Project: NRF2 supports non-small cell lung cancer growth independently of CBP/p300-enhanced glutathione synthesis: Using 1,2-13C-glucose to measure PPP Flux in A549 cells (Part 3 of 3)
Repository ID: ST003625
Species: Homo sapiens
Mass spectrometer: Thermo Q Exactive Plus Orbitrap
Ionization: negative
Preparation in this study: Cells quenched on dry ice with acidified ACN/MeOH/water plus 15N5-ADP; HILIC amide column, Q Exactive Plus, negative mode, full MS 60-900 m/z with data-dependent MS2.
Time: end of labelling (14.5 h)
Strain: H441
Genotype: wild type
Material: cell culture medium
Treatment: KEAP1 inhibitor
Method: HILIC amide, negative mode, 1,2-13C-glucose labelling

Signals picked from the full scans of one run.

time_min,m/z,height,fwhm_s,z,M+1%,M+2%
6.76,60.031,1.5e5,4,-,-,-
6.76,217.011,1.2e5,2,-,-,-
6.78,134.893,2.1e5,55,-,-,-
6.78,116.923,1.1e5,2,-,-,-
6.78,125.899,1.8e5,2,-,-,-
6.79,172.949,7.8e4,4,-,-,-
6.79,288.040,7.5e4,2,-,-,-
6.79,116.933,3.6e5,4,-,-,-
6.79,125.899,1.4e5,2,-,-,-
6.79,172.884,7.9e4,6,-,-,-
6.80,511.090,8.0e4,3,-,-,-
6.82,217.011,1.4e5,1,-,-,-
6.82,383.567,9.4e4,5,-,-,-
6.83,76.969,1.4e5,6,-,-,-
6.83,61.971,2.3e5,2,-,-,-
6.83,125.899,1.7e5,6,-,-,-
6.83,116.886,1.2e5,6,-,-,-
6.85,217.011,1.5e5,3,-,-,-
6.85,134.046,6.3e5,21,-,-,-
6.85,116.933,3.7e5,4,-,-,-
6.86,116.923,1.1e5,7,-,-,-
6.86,172.949,8.5e4,3,-,-,-
6.87,125.899,1.7e5,7,-,-,-
6.87,154.994,1.5e5,67,-,-,-
6.87,99.924,1.4e5,2,-,-,-
6.87,155.063,1.1e5,4,-,-,-
6.87,116.968,1.1e5,4,-,-,-
6.87,173.031,8.3e4,6,-,-,-
6.87,137.026,9.2e4,7,-,-,-
6.88,282.545,7.5e4,3,-,-,-
6.90,155.007,1.2e5,11,-,-,-
6.91,137.026,1.1e5,4,-,-,-
6.91,282.544,1.1e5,1,-,-,-
6.93,172.965,9.4e4,24,-,-,-
6.94,60.019,2.0e5,2,-,-,-
6.94,116.923,1.1e5,5,-,-,-
6.94,118.926,4.8e5,71,-,-,-
6.94,60.001,1.5e5,5,-,-,-
6.94,154.938,1.2e5,5,-,-,-
6.94,116.886,1.1e5,6,-,-,-
6.95,91.029,1.7e5,2,-,-,-
6.95,76.969,1.6e5,6,-,-,-
6.95,116.923,1.2e5,4,-,-,-
6.96,137.026,8.0e4,2,-,-,-
6.96,172.950,7.6e4,2,-,-,-
6.97,125.899,1.7e5,4,-,-,-
6.97,60.031,1.4e5,4,-,-,-
6.97,155.063,1.1e5,4,-,-,-
6.97,96.968,1.0e6,7,-,-,-
6.97,99.924,1.7e5,6,-,-,-
6.97,173.030,8.1e4,4,-,-,-
6.98,60.019,2.1e5,2,-,-,-
6.99,383.317,1.0e5,3,-,-,-
7.00,155.007,1.2e5,6,-,-,-
7.01,116.933,3.9e5,7,-,-,-
7.01,282.545,1.0e5,2,-,-,-
7.02,60.031,9.6e4,2,-,-,-
7.02,217.011,1.6e5,23,-,-,-
7.02,169.876,7.5e4,5,-,-,-
7.03,134.046,7.5e5,10,-,-,-
7.03,154.940,7.9e4,2,-,-,-
7.04,140.985,2.8e5,82,-,-,-
7.04,76.969,1.4e5,1,-,-,-
7.04,125.899,1.9e5,6,-,-,-
7.04,99.924,1.6e5,4,-,-,-
7.04,116.968,1.2e5,3,-,-,-
7.04,116.923,1.0e5,7,-,-,-
7.04,173.030,8.2e4,4,-,-,-
7.05,155.009,1.2e5,2,-,-,-
7.06,172.949,8.8e4,7,-,-,-
7.07,172.884,8.0e4,4,-,-,-
7.07,116.933,3.7e5,7,-,-,-
7.07,137.026,9.5e4,7,-,-,-
7.09,76.969,1.3e5,3,-,-,-
7.09,116.923,1.0e5,5,-,-,-
7.09,96.968,9.4e5,2,-,-,-
7.09,134.046,8.0e5,5,-,-,-
7.09,137.939,6.5e5,83,-,-,-
7.10,371.868,1.0e5,9,-,-,-
7.11,116.924,8.3e4,2,-,-,-
7.11,154.996,7.9e4,4,-,-,-
7.11,172.951,7.4e4,3,-,-,-
7.11,173.030,8.1e4,6,-,-,-
7.11,282.544,7.4e4,5,-,-,-
7.11,155.008,1.4e5,4,-,-,-
7.11,155.063,1.1e5,6,-,-,-
7.11,116.968,1.1e5,6,-,-,-
7.11,266.078,7.4e4,3,-,-,-
7.12,120.021,7.6e4,3,-,-,-
7.12,137.026,1.1e5,6,-,-,-
7.13,76.969,1.5e5,4,-,-,-
7.15,61.019,1.6e5,2,-,-,-
7.16,125.899,1.9e5,5,-,-,-
7.16,155.946,2.0e5,77,-,-,-
7.17,155.008,1.2e5,5,-,-,-
7.18,154.938,1.2e5,7,-,-,-
7.18,383.066,9.8e4,2,-,-,-
7.19,384.389,8.6e4,3,-,-,-
7.21,137.026,8.3e4,1,-,-,-
7.21,125.899,1.8e5,5,-,-,-
7.21,172.883,8.1e4,11,-,-,-
7.22,99.924,1.6e5,24,-,-,-
7.22,116.886,1.2e5,7,-,-,-
7.22,116.933,4.2e5,2,-,-,-
7.23,134.046,7.4e5,7,-,-,-
7.23,116.924,1.1e5,9,-,-,-
7.23,137.026,7.8e4,1,-,-,-
7.23,268.094,7.8e4,8,-,-,-
7.24,203.868,7.6e4,3,-,-,-
7.24,227.092,7.7e4,7,-,-,-
7.24,60.031,1.5e5,3,-,-,-
7.24,76.969,1.3e5,4,-,-,-
7.24,155.063,1.2e5,2,-,-,-
7.24,137.026,8.6e4,2,-,-,-
7.25,95.980,7.8e4,5,-,-,-
7.26,60.001,1.4e5,2,-,-,-
7.26,169.876,9.8e4,13,-,-,-
7.28,125.899,1.8e5,3,-,-,-
7.29,346.260,7.5e4,8,-,-,-
7.29,134.046,7.9e5,9,-,-,-
7.29,76.968,1.4e5,2,-,-,-
7.30,155.063,1.2e5,5,-,-,-
7.30,116.968,1.2e5,7,-,-,-
7.30,172.949,8.8e4,2,-,-,-
7.30,173.031,8.4e4,7,-,-,-
7.31,217.011,1.6e5,6,-,-,-
7.32,125.899,1.9e5,3,-,-,-
7.33,305.023,7.5e4,22,-,-,-
7.33,60.001,1.5e5,6,-,-,-
7.33,172.883,8.8e4,7,-,-,-
7.34,76.969,1.5e5,3,-,-,-
7.34,154.938,1.2e5,6,-,-,-
7.35,118.926,5.3e5,25,-,-,-
7.35,116.923,1.2e5,18,-,-,-
7.36,377.062,1.5e5,5,-,-,-
7.36,172.965,9.9e4,21,-,-,-
7.37,125.899,1.9e5,6,-,-,-
7.37,61.971,2.3e5,6,-,-,-
7.38,76.969,1.3e5,5,-,-,-
7.39,169.876,1.1e5,7,-,-,-
7.40,116.933,4.2e5,11,-,-,-
7.40,116.923,1.0e5,6,-,-,-
7.40,172.949,8.8e4,2,-,-,-
7.40,383.066,8.8e4,6,-,-,-
7.41,173.030,7.9e4,4,-,-,-
7.42,125.899,1.8e5,2,-,-,-
7.42,155.063,1.2e5,4,-,-,-
7.42,137.939,6.5e5,4,-,-,-
7.43,116.933,4.2e5,1,-,-,-
7.43,155.007,1.2e5,7,-,-,-
7.45,114.935,8.4e5,13,-,-,-
7.46,60.019,1.9e5,2,-,-,-
7.46,116.968,1.2e5,2,-,-,-
7.47,125.899,1.8e5,1,-,-,-
7.49,154.938,1.2e5,6,-,-,-
7.50,60.001,1.4e5,6,-,-,-
7.50,136.990,6.0e5,60,-,-,-
7.51,60.031,1.5e5,6,-,-,-
7.52,62.003,2.4e5,6,-,-,-
7.52,155.063,1.2e5,7,-,-,-
7.52,173.031,8.5e4,4,-,-,-
7.53,125.899,2.1e5,5,-,-,-
7.53,116.933,4.2e5,8,-,-,-
7.53,116.968,1.2e5,7,-,-,-
7.54,76.969,1.3e5,2,-,-,-
7.54,116.923,1.1e5,12,-,-,-
7.55,134.046,7.5e5,10,-,-,-
7.55,123.901,6.1e5,27,-,-,-
7.55,137.939,6.2e5,7,-,-,-
7.55,172.883,9.1e4,6,-,-,-
7.56,116.923,1.1e5,5,-,-,-
7.57,169.876,9.9e4,10,-,-,-
7.57,76.969,1.7e5,2,-,-,-
7.58,142.019,2.7e5,6,-,-,-
7.58,116.933,4.2e5,2,-,-,-
7.59,76.969,1.4e5,2,-,-,-
7.60,136.990,6.0e5,12,-,-,-
7.60,125.899,1.5e5,2,-,-,-
7.61,116.933,4.3e5,1,-,-,-
7.61,197.902,7.3e4,11,-,-,-
7.62,217.011,1.6e5,16,-,-,-
7.63,76.969,1.4e5,3,-,-,-
7.63,173.030,8.2e4,6,-,-,-
7.64,125.899,2.1e5,3,-,-,-
7.64,60.031,1.4e5,5,-,-,-
7.64,116.968,1.3e5,6,-,-,-
7.64,172.965,8.8e4,3,-,-,-
7.64,169.876,1.0e5,3,-,-,-
7.65,155.007,1.3e5,17,-,-,-
7.65,365.555,7.4e4,5,-,-,-
7.66,60.014,9.9e4,2,-,-,-
7.67,60.018,1.4e5,1,-,-,-
7.67,155.063,1.3e5,6,-,-,-
7.67,116.923,1.1e5,9,-,-,-
7.67,116.933,4.7e5,8,-,-,-
7.67,125.899,2.0e5,4,-,-,-
7.68,155.007,1.2e5,13,-,-,-
7.69,76.969,1.5e5,3,-,-,-
7.69,253.217,8.2e4,3,-,-,-
7.70,217.011,1.4e5,5,-,-,-
7.71,154.938,1.2e5,3,-,-,-
7.71,172.883,8.8e4,4,-,-,-
7.71,383.317,7.4e4,5,-,-,-
7.72,125.899,1.7e5,5,-,-,-
7.74,169.876,1.0e5,6,-,-,-
7.75,134.046,8.4e5,7,-,-,-
7.75,125.899,2.1e5,5,-,-,-
7.76,118.926,5.3e5,10,-,-,-
7.77,155.063,1.2e5,9,-,-,-
7.77,173.030,8.3e4,8,-,-,-
7.78,62.003,2.5e5,8,-,-,-
7.78,116.968,1.3e5,9,-,-,-
7.78,116.923,1.3e5,10,-,-,-
7.78,155.009,9.7e4,2,-,-,-
7.79,116.933,4.5e5,2,-,-,-
7.79,243.033,7.6e4,5,-,-,-
7.80,154.941,7.6e4,3,-,-,-
7.81,169.876,9.4e4,13,-,-,-
7.83,116.933,4.7e5,2,-,-,-
7.83,155.007,1.4e5,6,-,-,-
7.84,116.886,1.3e5,6,-,-,-
7.84,154.938,1.2e5,6,-,-,-
7.84,282.545,8.4e4,4,-,-,-
7.85,172.884,8.5e4,7,-,-,-
7.85,125.899,2.2e5,5,-,-,-
7.85,60.019,2.0e5,2,-,-,-
7.85,96.976,1.2e5,2,-,-,-
7.86,76.969,1.6e5,11,-,-,-
7.87,142.019,2.8e5,16,-,-,-
7.87,155.064,1.3e5,2,-,-,-
7.87,116.923,1.1e5,4,-,-,-
7.87,60.031,1.5e5,3,-,-,-
7.87,116.968,1.3e5,3,-,-,-
7.87,60.014,1.0e5,2,-,-,-
7.87,173.031,8.8e4,3,-,-,-
7.89,60.001,1.3e5,2,-,-,-
7.89,154.939,1.2e5,3,-,-,-
7.89,60.019,2.1e5,1,-,-,-
7.89,99.924,1.7e5,31,-,-,-
7.89,116.923,1.2e5,2,-,-,-
7.89,116.931,1.1e5,6,-,-,-
7.90,116.887,1.1e5,3,-,-,-
7.92,155.063,1.3e5,4,-,-,-
7.92,116.968,1.2e5,4,-,-,-
7.92,173.030,7.9e4,4,-,-,-
7.93,116.933,4.8e5,6,-,-,-
7.94,154.996,1.0e5,3,-,-,-
7.94,172.966,7.8e4,3,-,-,-
7.95,125.899,2.1e5,7,-,-,-
7.96,116.933,5.0e5,2,-,-,-
7.97,60.031,1.2e5,2,-,-,-
7.99,134.046,8.6e5,14,-,-,-
